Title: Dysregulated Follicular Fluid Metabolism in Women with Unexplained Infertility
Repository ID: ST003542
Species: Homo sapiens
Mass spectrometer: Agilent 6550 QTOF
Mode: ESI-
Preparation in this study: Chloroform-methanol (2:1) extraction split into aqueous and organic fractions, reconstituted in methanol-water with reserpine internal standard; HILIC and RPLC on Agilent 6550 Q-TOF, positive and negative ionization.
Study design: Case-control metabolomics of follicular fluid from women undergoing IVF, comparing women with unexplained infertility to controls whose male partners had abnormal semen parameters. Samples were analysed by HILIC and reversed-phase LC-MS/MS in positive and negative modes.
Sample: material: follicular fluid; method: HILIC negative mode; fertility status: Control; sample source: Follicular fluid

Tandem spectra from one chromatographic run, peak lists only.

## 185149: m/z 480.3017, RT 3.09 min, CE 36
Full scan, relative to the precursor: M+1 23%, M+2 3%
strong (>30%): 255.2275
medium (5-30%): 256.2287 224.0636
weak (<5%): 319.0003 258.2247 242.0782 168.0410 153.9960 152.9921 122.0029

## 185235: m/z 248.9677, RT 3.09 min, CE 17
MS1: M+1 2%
strong (>30%): 248.9674
weak (<5%): 210.0116 186.9696 170.9958 104.9972

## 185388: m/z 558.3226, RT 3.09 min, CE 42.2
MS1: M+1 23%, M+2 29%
strong (>30%): 283.2585
medium (5-30%): 284.2597 282.2440 281.2427 224.0635 152.9922
weak (<5%): 284.2207 242.0767 225.0563 168.0402 122.9812

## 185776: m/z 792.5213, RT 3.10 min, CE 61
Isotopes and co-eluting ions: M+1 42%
strong (>30%): 281.2416 279.2269 255.2271
medium (5-30%): 283.2577 282.2444 280.2304 256.2301 168.0381
weak (<5%): 309.2499 256.1909 224.0639 175.0865 169.0421 121.9995

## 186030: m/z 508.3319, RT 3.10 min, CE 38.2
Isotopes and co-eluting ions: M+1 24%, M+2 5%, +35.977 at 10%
strong (>30%): 283.2578
medium (5-30%): 284.2623 224.0646
weak (<5%): 357.9728 306.9468 285.2479 281.2342 278.9665 242.0717 225.0626 169.0301 168.0363 152.9930 145.0414

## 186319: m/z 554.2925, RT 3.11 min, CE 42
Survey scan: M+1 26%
strong (>30%): 283.2579 281.2429 279.2266
medium (5-30%): 282.2460 281.1949 280.2293 242.0744 224.0652 168.0383 152.9922
weak (<5%): 283.2198 225.0677 224.0296 112.9812

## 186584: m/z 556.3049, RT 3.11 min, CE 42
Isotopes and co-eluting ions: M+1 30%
strong (>30%): 283.2581 281.2424
medium (5-30%): 284.2606 282.2454 279.2256 224.0640 168.0392
weak (<5%): 280.2305 243.0796 242.0753 225.0650 171.0060 152.9916 112.9837

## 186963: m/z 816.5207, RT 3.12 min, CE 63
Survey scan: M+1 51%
strong (>30%): 279.2268 255.2269 168.0392
medium (5-30%): 305.2404 304.2287 303.2261 283.2578 281.2423 280.2285 256.2312 224.0630
weak (<5%): 325.1803 306.2476 169.0441

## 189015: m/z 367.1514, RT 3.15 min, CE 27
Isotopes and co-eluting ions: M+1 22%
strong (>30%): 367.1497
medium (5-30%): 351.2847 326.1859 306.9580 202.9962 200.0210 196.1398 158.9995 130.0027
weak (<5%): 311.1513 311.1018 300.0730 188.9794 170.9773

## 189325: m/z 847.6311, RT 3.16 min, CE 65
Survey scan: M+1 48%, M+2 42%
strong (>30%): 168.0389
medium (5-30%): 284.2620 283.2597
weak (<5%): 798.6370 797.6491 309.2759 308.2606 307.2575 306.2491 305.2417 281.2356 279.2206 224.0600 169.0404

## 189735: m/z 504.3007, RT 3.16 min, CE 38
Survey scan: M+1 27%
strong (>30%): 283.2577 281.2424 279.2266 224.0636
medium (5-30%): 282.2459 280.2309 227.1946 168.0378 168.0107 152.9900
weak (<5%): 426.9747 283.2111 249.0063 229.2020

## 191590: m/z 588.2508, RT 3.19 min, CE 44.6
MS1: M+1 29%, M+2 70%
strong (>30%): 425.9773 366.0099 305.2430 303.2241 279.9855 255.2298 224.0627 168.9844 130.0058
medium (5-30%): 246.9773 221.9747 193.0165 192.9820 152.9882

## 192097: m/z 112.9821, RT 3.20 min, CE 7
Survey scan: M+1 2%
strong (>30%): 112.9819

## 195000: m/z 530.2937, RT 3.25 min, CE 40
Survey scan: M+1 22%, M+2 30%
strong (>30%): 255.2279
medium (5-30%): 256.2296 224.0636
weak (<5%): 257.2317 256.1899 242.0731 168.0368 152.9917

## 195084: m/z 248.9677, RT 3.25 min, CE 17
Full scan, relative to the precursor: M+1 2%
strong (>30%): 248.9676
weak (<5%): 205.1563 202.0098 168.9826 154.9883 145.9809 128.9766 110.1051

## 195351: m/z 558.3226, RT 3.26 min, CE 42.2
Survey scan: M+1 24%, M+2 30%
strong (>30%): 283.2581
medium (5-30%): 284.2631 282.2448 281.2420 224.0641
weak (<5%): 242.0766 242.0498 225.0712 204.9904 168.0401 152.9914

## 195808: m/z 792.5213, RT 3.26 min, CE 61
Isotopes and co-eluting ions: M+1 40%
strong (>30%): 281.2419 279.2261 255.2270
medium (5-30%): 282.2443 280.2285 256.2299 168.0391
weak (<5%): 432.9879 404.9416 303.2296 283.2582 261.2130 239.0471 224.0613

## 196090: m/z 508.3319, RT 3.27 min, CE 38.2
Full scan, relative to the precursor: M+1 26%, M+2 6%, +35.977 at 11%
strong (>30%): 283.2576
medium (5-30%): 284.2620 224.0628 168.0394
weak (<5%): 400.1746 366.9876 285.2705 284.2159 282.0693 225.0689 170.9956 152.9894 146.9804 119.0113

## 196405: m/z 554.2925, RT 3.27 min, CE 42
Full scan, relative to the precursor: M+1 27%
strong (>30%): 283.2580 281.2418 279.2263
medium (5-30%): 282.2421 280.2308 269.2408 242.0743 224.0644 168.0383 152.9928
weak (<5%): 282.1982 280.1838 129.0284 122.0718

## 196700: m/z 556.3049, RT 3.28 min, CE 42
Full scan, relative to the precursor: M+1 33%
strong (>30%): 283.2579 281.2427
medium (5-30%): 284.2615 282.2447 279.2256 224.0631
weak (<5%): 280.2318 242.0745 168.0376 152.9912 119.0101

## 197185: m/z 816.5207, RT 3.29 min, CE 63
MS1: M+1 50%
strong (>30%): 305.2402 281.2421 279.2253 255.2258 168.0386
medium (5-30%): 306.2436 304.2303 303.2259 283.2584 280.2301 256.2299 224.0650
weak (<5%): 152.9929 112.9810

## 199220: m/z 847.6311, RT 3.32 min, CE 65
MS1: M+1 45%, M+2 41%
strong (>30%): 168.0386
medium (5-30%): 305.2418 169.0404
weak (<5%): 798.6354 797.6375 309.2782 307.2582 306.2449 284.2550 283.2582 279.2264 255.2254 224.0637 169.0088

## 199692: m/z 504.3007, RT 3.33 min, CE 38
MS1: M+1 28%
strong (>30%): 283.2573 281.2414 279.2266
medium (5-30%): 446.5198 282.2431 280.2289 227.1946 225.0671 224.0645 168.0392 152.9925
weak (<5%): 424.9711 353.9847 287.2278

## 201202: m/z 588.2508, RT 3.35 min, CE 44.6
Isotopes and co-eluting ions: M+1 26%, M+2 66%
strong (>30%): 450.9178 380.9666 354.9754 345.9945 333.9980 303.2269 302.9811 293.1942 255.2248 251.0939 224.0650 222.9771 112.0477 108.9863

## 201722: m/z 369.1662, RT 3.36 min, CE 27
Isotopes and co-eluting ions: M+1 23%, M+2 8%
strong (>30%): 369.1664
medium (5-30%): 311.1591 226.9147 220.9645 215.1238 208.9046 184.0061 181.0235 170.0839 154.9887 154.0619 142.9880 130.9884
weak (<5%): 171.0960

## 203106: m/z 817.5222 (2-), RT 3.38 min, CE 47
strong (>30%): 305.2421 279.2270 255.2271
medium (5-30%): 770.6136 769.6098 307.2566 306.2454 304.2294 303.2265 283.2572 281.2412 256.2296 224.0642 168.0379

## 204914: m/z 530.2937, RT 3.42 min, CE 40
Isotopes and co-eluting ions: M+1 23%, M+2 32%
strong (>30%): 255.2272
medium (5-30%): 256.2304 224.0641 168.0387
weak (<5%): 480.3022 257.2245 225.0678 152.9894

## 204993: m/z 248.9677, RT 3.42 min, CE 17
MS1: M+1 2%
strong (>30%): 248.9671
weak (<5%): 228.9860 191.9491 180.9766

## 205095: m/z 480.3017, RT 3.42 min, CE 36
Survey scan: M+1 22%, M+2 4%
strong (>30%): 255.2271
medium (5-30%): 256.2308 224.0646
weak (<5%): 297.9836 266.9843 257.2324 255.2874 253.2827 250.0404 242.0716 168.0367 152.9913 101.0694

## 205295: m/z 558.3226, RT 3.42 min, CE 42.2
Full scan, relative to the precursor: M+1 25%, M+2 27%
strong (>30%): 283.2576
medium (5-30%): 284.2611 281.2417 224.0626
weak (<5%): 541.4512 497.4632 393.9880 285.2572 284.2139 282.2467 265.2466 242.0751 168.0399 152.9930
